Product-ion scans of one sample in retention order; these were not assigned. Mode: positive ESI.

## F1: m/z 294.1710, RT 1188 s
major, > 30 %: [71.0478	121.0612	151.0735	206.1086]
moderate, 5–30 %: [93.0349	126.0515	156.9902]

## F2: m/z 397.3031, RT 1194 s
major, > 30 %: [147.1170	210.1822	247.0757]
moderate, 5–30 %: [81.0695	107.0425	121.0669	168.1284	185.1798	210.8141	227.2045]

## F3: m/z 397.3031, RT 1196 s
major, > 30 %: [83.0828	124.1059	149.0962	166.1339	168.1364	210.1822	240.0779]
moderate, 5–30 %: [129.0832	139.0708	153.0849	183.0698	183.1172	361.2880	362.6930]

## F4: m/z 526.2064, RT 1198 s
major, > 30 %: [121.0650	299.2407	450.2273]
moderate, 5–30 %: [93.0702	149.0786	150.0926	155.0742	159.0771	199.1934	206.1176	212.1666	219.0286	307.0689	347.2172]

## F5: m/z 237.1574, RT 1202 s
major, > 30 %: [57.0687	81.0682	95.0876	163.0694	181.0740	209.0677	219.1404]
moderate, 5–30 %: [103.0552	117.0002	121.0666	135.0473	163.1012	163.9626	219.2048]

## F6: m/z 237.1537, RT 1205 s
major, > 30 %: [81.0694	163.0752]
moderate, 5–30 %: [109.0267	163.9445	177.1250	181.0720	209.0656	219.1279]
minor, ≤ 5 %: [154.0587	221.0275]

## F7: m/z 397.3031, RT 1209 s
major, > 30 %: [81.0726	85.0593	109.0953	121.0691	154.1219	210.1802]
moderate, 5–30 %: [93.0665	178.0035	223.9563	227.1812]
minor, ≤ 5 %: [163.1608]

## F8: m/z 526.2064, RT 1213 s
major, > 30 %: [103.0764	191.0256	219.0264]
moderate, 5–30 %: [85.0657	93.0653	98.0968	105.0658	118.0585	121.0611	137.0242	145.0885	171.0774	206.1187	308.1773]

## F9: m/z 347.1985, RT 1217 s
major, > 30 %: [57.0690	69.0486	121.0663	236.1246]
moderate, 5–30 %: [85.0561	135.0744	200.1018	205.0982	218.1096	245.1268	275.1039]
minor, ≤ 5 %: [145.0611	161.1014	187.0152]

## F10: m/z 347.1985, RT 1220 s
major, > 30 %: [57.0311	57.0695	121.0695	147.0798	236.1235	274.0172]
moderate, 5–30 %: [69.0421	102.0478	133.0984	171.1011	205.1194	218.1214	263.1257	320.1837]

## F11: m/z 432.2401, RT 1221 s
major, > 30 %: [203.1443	224.1287	255.2115]
moderate, 5–30 %: [121.0964	203.1847	287.2364	342.1427	342.2104	346.3276	360.0690]

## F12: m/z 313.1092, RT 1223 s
major, > 30 %: [248.2075	280.0689]
moderate, 5–30 %: [57.0668	127.1094	146.0564	146.1090	167.1354	182.0702	270.0748	280.1371	297.0806]

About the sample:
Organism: Streptomyces sp.
Instrument: 6530A Q-TOF LC/MS
Preparation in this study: Bacterial extracts at 300 ng/uL, 2 uL injection, reverse phase C18 LC, positive electrospray ionization on an Agilent 6530A Q-TOF.
Run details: latitude and longitude as deposited: 26.59 N, 102.03 W; strain: CC228A
Data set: Mexican Actinobacterial Isolates
